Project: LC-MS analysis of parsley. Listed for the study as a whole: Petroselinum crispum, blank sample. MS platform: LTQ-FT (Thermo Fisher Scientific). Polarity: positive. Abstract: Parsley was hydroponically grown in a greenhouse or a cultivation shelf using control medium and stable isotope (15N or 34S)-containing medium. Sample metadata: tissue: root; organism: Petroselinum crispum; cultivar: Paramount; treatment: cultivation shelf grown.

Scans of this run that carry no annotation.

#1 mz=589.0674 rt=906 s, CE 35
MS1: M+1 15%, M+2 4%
|peak|m/z|intensité|
|:-:|:-:|:-:|
|1|427.0544|100|
|2|409.0455|56|
|3|396.9854|26|
|4|367.0121|20|
|5|306.9943|20|
|6|391.1293|11|
|7|277.1096|11|
|8|570.9298|7|
|9|336.9005|7|
|10|426.3311|7|

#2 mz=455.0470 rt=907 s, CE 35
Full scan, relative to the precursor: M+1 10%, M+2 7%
|peak|m/z|intensité|
|:-:|:-:|:-:|
|1|437.0594|100|
|2|349.1147|15|
|3|419.1453|9|
|4|393.1884|6|
|5|318.9388|4|
|6|307.0142|3|
|7|351.1503|3|
|8|263.0343|3|
|9|321.1153|2|

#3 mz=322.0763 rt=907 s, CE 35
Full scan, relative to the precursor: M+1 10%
|peak|m/z|intensité|
|:-:|:-:|:-:|
|1|129.9241|100|
|2|193.0319|4|
|3|303.0932|4|

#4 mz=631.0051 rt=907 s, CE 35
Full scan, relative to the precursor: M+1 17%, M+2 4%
|peak|m/z|intensité|
|:-:|:-:|:-:|
|1|439.0923|100|
|2|439.9849|94|
|3|535.4708|15|
|4|423.1066|15|
|5|585.0311|12|
|6|468.8409|10|
|7|613.3088|6|
|8|332.8924|4|
|9|378.9556|4|
|10|319.2505|4|

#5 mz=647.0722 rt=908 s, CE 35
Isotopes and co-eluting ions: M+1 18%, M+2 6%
|peak|m/z|intensité|
|:-:|:-:|:-:|
|1|439.0247|100|
|2|455.1505|47|
|3|421.0441|7|
|4|454.3685|6|

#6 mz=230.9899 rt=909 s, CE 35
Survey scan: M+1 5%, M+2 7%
|peak|m/z|intensité|
|:-:|:-:|:-:|
|1|143.0526|100|
|2|213.1344|89|
|3|213.9451|49|
|4|212.1242|48|
|5|215.8814|25|
|6|158.9153|23|
|7|170.9847|23|
|8|70.9781|18|
|9|157.1184|14|
|10|188.0630|12|

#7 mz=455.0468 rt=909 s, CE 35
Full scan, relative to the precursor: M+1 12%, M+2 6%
|peak|m/z|intensité|
|:-:|:-:|:-:|
|1|437.1455|100|
|2|349.1643|15|
|3|419.0859|12|
|4|393.1430|6|
|5|319.0537|3|
|6|351.1392|3|
|7|262.9871|2|

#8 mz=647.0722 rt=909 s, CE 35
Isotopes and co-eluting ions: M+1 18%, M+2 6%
|peak|m/z|intensité|
|:-:|:-:|:-:|
|1|441.0045|100|
|2|457.0625|42|
|3|439.0188|8|
|4|422.8621|6|
|5|391.4512|4|
|6|477.4825|3|
|7|544.5076|3|
|8|306.9244|2|

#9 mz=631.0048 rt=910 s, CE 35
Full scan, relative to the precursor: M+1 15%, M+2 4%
|peak|m/z|intensité|
|:-:|:-:|:-:|
|1|438.9517|100|
|2|440.0894|83|
|3|423.1905|35|
|4|535.9720|17|
|5|541.4820|14|
|6|469.0379|9|
|7|393.2675|9|
|8|277.2929|7|
|9|454.4628|7|
|10|523.6722|6|

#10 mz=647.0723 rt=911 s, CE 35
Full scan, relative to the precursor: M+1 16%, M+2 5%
|peak|m/z|intensité|
|:-:|:-:|:-:|
|1|438.9982|100|
|2|455.1543|73|
|3|454.2956|8|
|4|438.1713|8|
|5|421.0701|8|
|6|436.8160|2|

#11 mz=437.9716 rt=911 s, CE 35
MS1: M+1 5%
|peak|m/z|intensité|
|:-:|:-:|:-:|
|1|394.0028|100|
|2|418.9900|9|
|3|420.0214|4|

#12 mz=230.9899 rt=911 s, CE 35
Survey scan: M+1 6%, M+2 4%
|peak|m/z|intensité|
|:-:|:-:|:-:|
|1|143.0098|100|
|2|212.9257|78|
|3|170.9603|58|
|4|216.0682|41|
|5|142.0311|31|
|6|171.8588|17|
|7|140.8426|16|
|8|129.9327|12|
|9|158.9960|12|
|10|184.2160|12|

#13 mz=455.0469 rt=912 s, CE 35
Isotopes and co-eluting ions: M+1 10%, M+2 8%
|peak|m/z|intensité|
|:-:|:-:|:-:|
|1|437.1265|100|
|2|349.1418|16|
|3|419.1215|12|
|4|393.0581|7|
|5|351.1427|3|
|6|307.0737|3|
|7|319.0045|3|
|8|321.0893|3|
|9|409.1245|2|

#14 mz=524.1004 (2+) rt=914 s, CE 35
|peak|m/z|intensité|
|:-:|:-:|:-:|
|1|289.1816|100|
|2|489.1309|71|
|3|298.5623|54|
|4|505.9675|46|
|5|395.3120|43|
|6|500.7868|39|
|7|377.3361|32|

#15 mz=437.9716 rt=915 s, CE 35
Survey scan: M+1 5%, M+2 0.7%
|peak|m/z|intensité|
|:-:|:-:|:-:|
|1|394.0055|100|
|2|419.0150|6|
|3|420.0623|4|

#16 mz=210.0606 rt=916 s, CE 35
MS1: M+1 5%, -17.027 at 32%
|peak|m/z|intensité|
|:-:|:-:|:-:|
|1|192.8463|100|
|2|174.9525|6|

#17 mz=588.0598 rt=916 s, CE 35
|peak|m/z|intensité|
|:-:|:-:|:-:|
|1|544.1871|100|
|2|425.0349|78|
|3|407.1291|47|
|4|425.9276|43|
|5|394.9999|25|
|6|382.1013|20|
|7|364.9986|15|
|8|408.0140|15|
|9|305.0341|11|
|10|335.1060|11|

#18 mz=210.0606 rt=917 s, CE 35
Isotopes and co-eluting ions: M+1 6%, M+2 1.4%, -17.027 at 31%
|peak|m/z|intensité|
|:-:|:-:|:-:|
|1|192.8610|100|
|2|175.0159|6|

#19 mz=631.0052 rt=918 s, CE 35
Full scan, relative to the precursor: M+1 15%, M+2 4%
|peak|m/z|intensité|
|:-:|:-:|:-:|
|1|439.0914|100|
|2|421.0494|9|
|3|423.0505|6|

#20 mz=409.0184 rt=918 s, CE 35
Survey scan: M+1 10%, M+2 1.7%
|peak|m/z|intensité|
|:-:|:-:|:-:|
|1|391.0146|100|
|2|319.0081|13|
|3|347.0314|9|
|4|362.9854|6|
|5|372.8857|4|
|6|275.0031|3|

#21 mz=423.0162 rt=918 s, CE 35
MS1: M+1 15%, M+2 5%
|peak|m/z|intensité|
|:-:|:-:|:-:|
|1|405.1292|100|
|2|317.2227|24|
|3|387.1340|21|
|4|360.9984|10|
|5|260.0383|7|
|6|327.1599|4|
|7|170.9412|3|
|8|319.2320|2|
|9|214.9782|2|

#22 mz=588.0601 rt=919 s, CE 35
|peak|m/z|intensité|
|:-:|:-:|:-:|
|1|544.1060|100|
|2|425.1093|59|
|3|407.0922|47|
|4|395.0933|31|
|5|408.0824|25|
|6|426.0894|24|
|7|382.1741|17|
|8|365.0656|11|
|9|304.9608|7|
|10|389.0384|6|

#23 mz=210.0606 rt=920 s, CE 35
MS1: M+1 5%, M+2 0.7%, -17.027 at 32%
|peak|m/z|intensité|
|:-:|:-:|:-:|
|1|192.8781|100|
|2|175.0561|6|

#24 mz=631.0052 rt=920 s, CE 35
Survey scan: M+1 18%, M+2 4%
|peak|m/z|intensité|
|:-:|:-:|:-:|
|1|439.0985|100|
|2|423.1270|5|
|3|421.0092|5|
|4|455.0945|3|
|5|613.0364|3|
|6|532.9459|2|

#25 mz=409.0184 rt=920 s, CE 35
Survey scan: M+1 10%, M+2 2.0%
|peak|m/z|intensité|
|:-:|:-:|:-:|
|1|390.9839|100|
|2|319.0757|11|
|3|347.0092|8|
|4|362.9700|7|
|5|372.9784|4|
|6|274.9807|3|

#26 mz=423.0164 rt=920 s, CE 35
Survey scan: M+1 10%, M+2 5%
|peak|m/z|intensité|
|:-:|:-:|:-:|
|1|405.0854|100|
|2|387.1297|20|
|3|317.0974|12|
|4|260.0465|11|
|5|261.0777|5|
|6|171.0121|5|
|7|360.9167|3|

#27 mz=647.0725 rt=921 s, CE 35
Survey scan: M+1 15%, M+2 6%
|peak|m/z|intensité|
|:-:|:-:|:-:|
|1|438.9465|100|
|2|440.0863|83|
|3|456.0242|30|
|4|455.1578|20|
|5|437.1988|5|
|6|420.9725|5|
|7|454.1809|4|
|8|421.6741|4|
|9|551.3452|4|
|10|583.9354|3|

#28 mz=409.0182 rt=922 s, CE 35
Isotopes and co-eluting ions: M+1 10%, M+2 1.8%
|peak|m/z|intensité|
|:-:|:-:|:-:|
|1|390.9964|100|
|2|319.0956|11|
|3|347.0159|8|
|4|362.9800|6|
|5|373.0472|4|
|6|274.9307|3|

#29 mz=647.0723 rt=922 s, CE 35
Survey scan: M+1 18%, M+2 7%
|peak|m/z|intensité|
|:-:|:-:|:-:|
|1|440.1277|100|
|2|456.1921|78|
|3|439.0651|57|
|4|455.0124|36|
|5|422.0632|8|
|6|486.1094|5|
|7|403.6755|3|

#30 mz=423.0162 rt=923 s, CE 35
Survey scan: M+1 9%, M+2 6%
|peak|m/z|intensité|
|:-:|:-:|:-:|
|1|405.0321|100|
|2|387.2281|26|
|3|260.0367|12|
|4|317.1182|9|
|5|361.1138|7|
|6|215.0586|4|
|7|230.9417|3|
|8|261.0666|3|
|9|334.9426|2|

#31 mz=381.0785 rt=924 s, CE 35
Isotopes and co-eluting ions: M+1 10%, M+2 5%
|peak|m/z|intensité|
|:-:|:-:|:-:|
|1|251.0794|100|
|2|363.0437|78|
|3|200.9915|36|
|4|218.9728|36|
|5|336.0519|18|
|6|362.1969|16|
|7|234.0504|9|
|8|233.0225|8|
|9|306.2303|7|
|10|305.0590|6|

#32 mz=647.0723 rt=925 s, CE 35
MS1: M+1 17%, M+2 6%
|peak|m/z|intensité|
|:-:|:-:|:-:|
|1|439.0276|100|
|2|440.1286|87|
|3|456.1244|64|
|4|455.0887|48|
|5|421.9528|5|
|6|421.0400|4|
|7|612.1069|4|
|8|436.9988|3|
|9|584.9855|3|

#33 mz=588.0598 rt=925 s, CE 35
|peak|m/z|intensité|
|:-:|:-:|:-:|
|1|544.0012|100|
|2|425.0502|67|
|3|395.1191|46|
|4|425.8843|44|
|5|407.0567|40|
|6|382.1383|18|
|7|408.1949|13|
|8|365.0940|11|
|9|568.9836|6|
|10|396.0316|5|

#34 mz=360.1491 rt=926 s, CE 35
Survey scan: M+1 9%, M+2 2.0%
|peak|m/z|intensité|
|:-:|:-:|:-:|
|1|324.8050|100|
|2|342.9993|81|
|3|342.3131|30|
|4|289.0522|15|
|5|198.0838|6|
|6|180.0486|5|
|7|259.0219|5|
|8|126.9436|4|
|9|144.9085|3|
|10|324.1119|2|

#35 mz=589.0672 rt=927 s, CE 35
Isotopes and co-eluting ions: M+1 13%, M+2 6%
|peak|m/z|intensité|
|:-:|:-:|:-:|
|1|427.1232|100|
|2|409.0488|65|
|3|367.0266|26|
|4|396.9678|24|
|5|307.0873|18|
|6|391.0219|15|
|7|277.0808|10|
|8|426.3457|10|
|9|544.1104|8|
|10|336.8688|8|

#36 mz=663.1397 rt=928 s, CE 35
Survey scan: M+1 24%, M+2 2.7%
|peak|m/z|intensité|
|:-:|:-:|:-:|
|1|455.1578|100|
|2|618.8821|7|
|3|426.9777|3|
|4|446.0231|3|
|5|479.1119|3|
|6|581.4697|2|
|7|383.2654|2|

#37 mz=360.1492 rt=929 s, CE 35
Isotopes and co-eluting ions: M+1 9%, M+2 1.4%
|peak|m/z|intensité|
|:-:|:-:|:-:|
|1|324.9830|100|
|2|343.0094|78|
|3|342.1919|29|
|4|324.2346|27|
|5|288.8903|17|
|6|306.9403|8|
|7|126.9212|7|
|8|162.9470|5|
|9|198.1122|4|
|10|144.9467|3|

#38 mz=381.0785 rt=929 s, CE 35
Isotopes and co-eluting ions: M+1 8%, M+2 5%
|peak|m/z|intensité|
|:-:|:-:|:-:|
|1|362.9260|100|
|2|251.1002|66|
|3|201.0076|44|
|4|219.0049|41|
|5|335.9435|15|
|6|319.1167|11|
|7|275.0270|9|
|8|233.0748|9|
|9|345.0529|8|
|10|336.9451|7|

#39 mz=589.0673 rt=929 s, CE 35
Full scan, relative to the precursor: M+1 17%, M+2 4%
|peak|m/z|intensité|
|:-:|:-:|:-:|
|1|426.9971|100|
|2|409.0983|60|
|3|366.9850|25|
|4|396.9124|23|
|5|307.0109|21|
|6|277.0308|11|
|7|391.1390|9|
|8|544.0696|9|
|9|571.0811|7|
|10|337.0296|6|

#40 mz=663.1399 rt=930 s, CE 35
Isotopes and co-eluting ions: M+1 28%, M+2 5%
|peak|m/z|intensité|
|:-:|:-:|:-:|
|1|455.1326|100|
|2|437.2041|9|
|3|436.0222|6|
|4|527.5832|3|
|5|463.0569|3|
|6|491.3141|3|

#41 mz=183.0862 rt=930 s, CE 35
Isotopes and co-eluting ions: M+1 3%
|peak|m/z|intensité|
|:-:|:-:|:-:|
|1|164.9589|100|
|2|146.9700|62|
|3|128.9529|12|
|4|141.8810|9|
|5|160.0067|4|
|6|68.8987|4|
|7|98.9676|4|
|8|110.9321|3|

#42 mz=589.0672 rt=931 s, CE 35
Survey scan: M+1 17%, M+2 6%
|peak|m/z|intensité|
|:-:|:-:|:-:|
|1|427.1306|100|
|2|409.0134|61|
|3|397.0217|24|
|4|367.0723|21|
|5|307.0496|17|
|6|277.0351|12|
|7|391.0383|12|
|8|544.1284|11|
|9|336.8851|7|
|10|570.9798|7|

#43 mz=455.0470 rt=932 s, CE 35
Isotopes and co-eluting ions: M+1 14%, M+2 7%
|peak|m/z|intensité|
|:-:|:-:|:-:|
|1|437.0163|100|
|2|349.1588|15|
|3|419.0752|11|
|4|393.0334|7|
|5|351.1451|4|
|6|319.0630|3|
|7|307.0148|3|
|8|321.0343|3|
|9|262.9812|2|

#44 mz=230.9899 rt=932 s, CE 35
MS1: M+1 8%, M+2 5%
|peak|m/z|intensité|
|:-:|:-:|:-:|
|1|183.8853|100|
|2|185.0274|66|
|3|167.9935|46|
|4|212.8922|43|
|5|142.9855|36|
|6|141.9930|29|
|7|212.0508|23|
|8|201.9216|22|
|9|113.9491|17|
|10|216.0996|16|

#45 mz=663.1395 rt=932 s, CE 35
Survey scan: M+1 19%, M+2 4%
|peak|m/z|intensité|
|:-:|:-:|:-:|
|1|455.1367|100|
|2|437.1060|7|
|3|643.0727|5|
|4|645.1813|4|
|5|617.6019|4|

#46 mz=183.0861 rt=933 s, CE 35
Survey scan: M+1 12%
|peak|m/z|intensité|
|:-:|:-:|:-:|
|1|164.9844|100|
|2|146.9059|59|
|3|141.8662|11|
|4|128.9208|11|
|5|159.9651|4|
|6|110.9845|3|
|7|98.9730|3|

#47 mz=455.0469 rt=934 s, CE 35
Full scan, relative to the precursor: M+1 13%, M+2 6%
|peak|m/z|intensité|
|:-:|:-:|:-:|
|1|437.0465|100|
|2|349.0487|15|
|3|419.0860|12|
|4|393.1234|7|
|5|351.0341|3|
|6|318.9918|3|
|7|306.9726|2|

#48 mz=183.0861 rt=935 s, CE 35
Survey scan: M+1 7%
|peak|m/z|intensité|
|:-:|:-:|:-:|
|1|164.9064|100|
|2|146.9989|62|
|3|141.8994|12|
|4|128.9398|10|
|5|68.9059|5|
|6|159.9147|4|
|7|98.9427|3|
|8|110.9876|3|

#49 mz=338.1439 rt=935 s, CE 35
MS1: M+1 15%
|peak|m/z|intensité|
|:-:|:-:|:-:|
|1|129.9343|100|
|2|292.0561|45|
|3|293.9268|7|
|4|208.8402|5|
|5|201.9899|5|
|6|276.0623|5|
|7|320.2961|3|
|8|233.9873|2|

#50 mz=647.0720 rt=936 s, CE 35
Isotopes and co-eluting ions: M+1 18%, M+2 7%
|peak|m/z|intensité|
|:-:|:-:|:-:|
|1|439.1034|100|
|2|455.1160|52|
|3|421.0692|5|
|4|437.9642|3|

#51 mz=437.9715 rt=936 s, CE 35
|peak|m/z|intensité|
|:-:|:-:|:-:|
|1|394.0139|100|
|2|418.9637|3|
|3|420.0380|2|

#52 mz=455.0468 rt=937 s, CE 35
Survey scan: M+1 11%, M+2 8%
|peak|m/z|intensité|
|:-:|:-:|:-:|
|1|437.0209|100|
|2|349.0510|14|
|3|419.0855|10|
|4|393.0365|9|
|5|351.1333|3|
|6|319.0049|3|
|7|409.1517|3|
|8|262.9373|2|
|9|307.0369|2|

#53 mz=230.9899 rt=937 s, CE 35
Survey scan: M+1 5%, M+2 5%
|peak|m/z|intensité|
|:-:|:-:|:-:|
|1|183.8787|100|
|2|167.9844|49|
|3|213.0587|47|
|4|184.9393|45|
|5|143.0413|39|
|6|211.9800|27|
|7|216.0284|26|
|8|141.9420|22|
|9|157.9146|20|
|10|202.1506|16|

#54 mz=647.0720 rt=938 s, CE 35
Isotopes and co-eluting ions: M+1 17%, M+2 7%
|peak|m/z|intensité|
|:-:|:-:|:-:|
|1|439.0857|100|
|2|455.0145|43|
|3|421.0917|7|
|4|437.1747|2|
|5|461.1377|2|

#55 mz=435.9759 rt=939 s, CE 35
|peak|m/z|intensité|
|:-:|:-:|:-:|
|1|393.9986|100|
|2|419.0482|3|

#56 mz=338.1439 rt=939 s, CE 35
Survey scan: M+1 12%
|peak|m/z|intensité|
|:-:|:-:|:-:|
|1|129.9765|100|
|2|291.9716|51|
|3|293.9661|9|
|4|208.8745|5|
|5|201.9412|4|
|6|162.9268|3|
|7|320.0060|3|

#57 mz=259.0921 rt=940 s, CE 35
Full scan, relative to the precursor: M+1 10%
|peak|m/z|intensité|
|:-:|:-:|:-:|
|1|129.9369|100|
|2|241.1693|2|

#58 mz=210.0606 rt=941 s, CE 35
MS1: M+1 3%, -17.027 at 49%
|peak|m/z|intensité|
|:-:|:-:|:-:|
|1|192.8787|100|
|2|174.9847|6|

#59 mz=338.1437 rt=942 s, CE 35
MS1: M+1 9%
|peak|m/z|intensité|
|:-:|:-:|:-:|
|1|129.9781|100|
|2|291.9549|63|
|3|293.9697|10|
|4|201.8523|7|
|5|208.9383|7|
|6|162.8615|6|
|7|320.2812|5|
|8|276.1016|4|
|9|248.0019|2|

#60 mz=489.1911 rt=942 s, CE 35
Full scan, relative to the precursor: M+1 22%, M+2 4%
|peak|m/z|intensité|
|:-:|:-:|:-:|
|1|317.9611|100|
|2|239.1339|91|
|3|453.1766|91|
|4|359.0644|83|
|5|471.3438|72|
